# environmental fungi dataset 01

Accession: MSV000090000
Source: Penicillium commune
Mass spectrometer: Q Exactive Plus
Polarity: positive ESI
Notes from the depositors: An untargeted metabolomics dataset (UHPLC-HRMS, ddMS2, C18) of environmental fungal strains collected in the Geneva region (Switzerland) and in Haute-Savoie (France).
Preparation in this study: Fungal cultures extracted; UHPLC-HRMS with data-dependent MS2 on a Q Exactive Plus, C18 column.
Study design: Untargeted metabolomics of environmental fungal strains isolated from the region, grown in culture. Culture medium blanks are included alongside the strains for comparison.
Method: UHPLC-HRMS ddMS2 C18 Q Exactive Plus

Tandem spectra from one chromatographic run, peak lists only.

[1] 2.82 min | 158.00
<x>125.003 97.008 106.992 78.998 139.018 148.019 158.003</x>
<y>100 47 30 14 4 3 3</y>

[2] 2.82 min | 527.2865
<x>120.081 72.082 527.287 219.149 247.144 281.150 182.081 346.213 55.055 136.076 103.054 171.149 199.144 165.055</x>
<y>100 97 81 41 26 17 11 10 6 5 3 3 3 2</y>

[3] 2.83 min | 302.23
<x>86.097 132.102 302.233 180.027</x>
<y>100 83 31 3</y>

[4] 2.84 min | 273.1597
<x>256.133 188.071 196.113 217.098 144.081 146.061 69.071 171.092 156.081 130.065 200.071 129.070 173.107 154.065 118.065 214.123 181.089 238.123 184.113 205.098 168.082 210.128 167.073 132.081 170.061</x>
<y>100 38 30 30 27 20 19 19 13 12 9 8 8 8 7 4 4 4 4 3 3 3 3 2 2</y>

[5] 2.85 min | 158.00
<x>125.003 97.008 106.992 78.998 139.018 148.019 158.003</x>
<y>100 47 28 15 3 3 2</y>

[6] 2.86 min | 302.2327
<x>86.097 132.102 302.233 55.055</x>
<y>100 88 39 2</y>

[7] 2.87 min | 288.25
<x>86.097 132.102 288.253 55.055 257.137 201.147</x>
<y>100 90 31 4 3 2</y>

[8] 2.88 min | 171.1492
<x>171.149 89.072 72.045 83.086 55.055 126.956 97.008 69.071 148.019 144.966 130.008 135.117 153.128 53.940 107.086 93.070 97.065 111.080</x>
<y>100 53 52 13 12 6 6 6 6 4 3 2 2 1 1 1 1 1</y>

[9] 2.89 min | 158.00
<x>125.003 97.008 106.992 78.998 139.018 148.019 158.003</x>
<y>100 51 29 16 4 3 3</y>

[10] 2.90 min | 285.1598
<x>212.144 229.097 285.160 198.128 254.117 168.081 144.081 156.081 185.108 217.097 170.096 183.091 69.071 182.097 197.120 169.089 268.133 154.065 196.112 241.171 183.105 129.070 184.113 157.089</x>
<y>100 40 33 21 17 17 16 13 13 11 10 9 9 9 8 8 7 7 6 5 5 4 3 3</y>

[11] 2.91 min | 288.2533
<x>86.097 132.102 288.254 257.137 55.055 201.148</x>
<y>100 95 38 4 4 3</y>

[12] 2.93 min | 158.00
<x>125.003 97.008 106.992 78.998 139.018 148.019 158.003</x>
<y>100 53 28 15 4 3 3</y>

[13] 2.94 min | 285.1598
<x>212.144 285.160 229.097 198.128 185.107 254.118 168.081 156.081 170.097 144.081 217.097 197.120 268.133 69.071 154.065 182.097 183.092 183.105 169.089 213.139 196.112 129.070 170.083 250.123 155.073 184.113 171.092 226.087</x>
<y>100 43 41 27 22 19 17 16 15 13 13 11 11 10 9 8 8 6 6 6 5 3 3 3 2 2 2 2</y>

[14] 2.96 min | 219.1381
<x>159.117 219.138 117.070 173.133 131.086 201.128 91.055 145.101 81.034 105.070 81.071 145.065 133.101 157.101 79.055 159.081 67.055 129.070 119.086 107.086 93.070 123.081 183.117 121.065 163.076 115.055 95.086 177.091</x>
<y>100 65 60 46 38 36 15 14 12 12 11 10 9 9 9 8 7 7 7 7 6 6 6 6 6 5 5 3</y>

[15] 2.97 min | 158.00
<x>125.003 97.008 106.992 78.998 139.018 158.003 148.019</x>
<y>100 51 28 16 4 3 2</y>

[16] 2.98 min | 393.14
<x>309.121 393.142 291.111 149.024 150.027 151.029</x>
<y>100 91 14 3 3 2</y>

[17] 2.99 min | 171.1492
<x>171.149 89.072 72.045 83.086 55.055 148.019 97.008 69.071 126.956 144.966 53.940 147.964 130.008 120.024 129.071 93.071 67.020 107.086 128.951 88.953 146.962 67.055 135.118 121.951</x>
<y>100 61 57 17 12 7 6 6 6 4 3 3 3 3 3 3 2 2 2 1 1 1 1 1</y>

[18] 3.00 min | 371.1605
<x>184.076 147.065 129.055 269.128 353.149 101.060 226.123 111.044 287.141 55.055 83.050 259.191 71.086 57.071 371.159 185.083 169.053 241.180 186.091 91.058</x>
<y>100 41 31 29 26 23 16 16 13 8 7 7 6 6 6 5 5 3 2 2</y>

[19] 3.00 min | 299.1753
<x>212.144 299.176 170.097 226.159 88.040 168.081 182.097 154.065 243.113 183.104 197.121 169.089 268.997 198.128 156.081 91.058 267.000 144.081 285.029 69.071 73.048 268.134</x>
<y>100 21 15 13 11 10 10 9 8 7 7 6 6 6 6 5 4 4 3 3 3 3</y>

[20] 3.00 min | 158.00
<x>125.003 97.008 106.992 78.998 139.018 158.003 148.018</x>
<y>100 47 27 14 4 3 3</y>

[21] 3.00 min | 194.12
<x>194.118 135.044 58.066 107.050 170.973 137.060 82.934 149.060 141.970 142.978</x>
<y>100 54 15 11 5 2 2 2 2 2</y>

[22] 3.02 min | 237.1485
<x>201.128 173.133 237.149 219.138 213.923 131.086 145.101 91.055 117.070 105.070 93.070 183.117 177.127 159.117 79.055 81.071 135.117 147.117 175.112 191.143 67.055 95.086 141.070 107.086 81.034 159.080 133.101 155.086</x>
<y>100 98 82 73 60 58 54 49 45 43 37 36 35 35 33 31 31 27 26 26 26 25 25 24 24 23 23 22</y>

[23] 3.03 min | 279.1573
<x>149.023 279.157 261.147 57.071 167.034 121.028 71.086</x>
<y>100 99 11 8 7 4 3</y>

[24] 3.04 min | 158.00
<x>125.003 97.008 106.992 78.998 139.018 148.019 158.003</x>
<y>100 50 29 15 4 3 2</y>

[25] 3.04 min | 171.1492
<x>171.149 89.072 72.045 83.086 148.019 55.055 97.008 126.956 69.071 144.966 130.008 93.070 107.086 53.940 120.024 128.951 88.953 125.096 135.117 121.951 146.961 111.081</x>
<y>100 61 53 17 10 9 6 6 4 3 3 3 3 3 3 3 2 1 1 1 1 1</y>

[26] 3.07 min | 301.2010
<x>93.070 153.091 135.080 107.086 265.179 171.102 111.081 67.055 129.055 79.055 247.170 105.070 99.081 95.086 91.055 113.096 81.071 83.086 69.034 69.070 71.086 85.102 117.071 55.055 219.175 111.045 255.150 131.107</x>
<y>100 53 42 39 38 36 34 33 31 29 28 25 24 23 21 18 16 15 14 14 14 13 12 10 10 10 9 9</y>

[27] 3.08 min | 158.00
<x>125.003 97.008 106.992 78.998 139.018 148.019 158.003</x>
<y>100 49 27 14 5 3 3</y>

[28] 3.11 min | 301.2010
<x>93.071 153.091 111.081 135.080 171.102 265.179 129.055 105.070 107.086 79.055 95.086 67.055 91.055 247.170 99.081 71.086 113.097 55.055 83.086 219.174 131.086 111.044 255.149 81.070 109.066 86.097 69.071 107.050</x>
<y>100 55 50 40 39 37 32 30 30 29 29 26 26 25 21 19 19 12 11 11 10 10 9 8 8 8 8 8</y>

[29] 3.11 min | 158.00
<x>125.003 97.008 106.992 78.998 139.018 148.019 158.003</x>
<y>100 46 26 14 4 3 2</y>

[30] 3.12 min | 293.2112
<x>293.211 69.071 275.201 81.071 67.055 149.097 95.086 105.071 79.055 93.071 91.055 97.065 135.117 163.112 119.086 131.086 145.101 133.101 159.117 55.019 99.081 55.055 147.117 107.086 81.034 83.086 257.191 121.102</x>
<y>100 65 53 49 33 25 24 24 23 22 18 18 16 16 15 14 14 13 13 12 11 11 11 10 10 10 10 6</y>
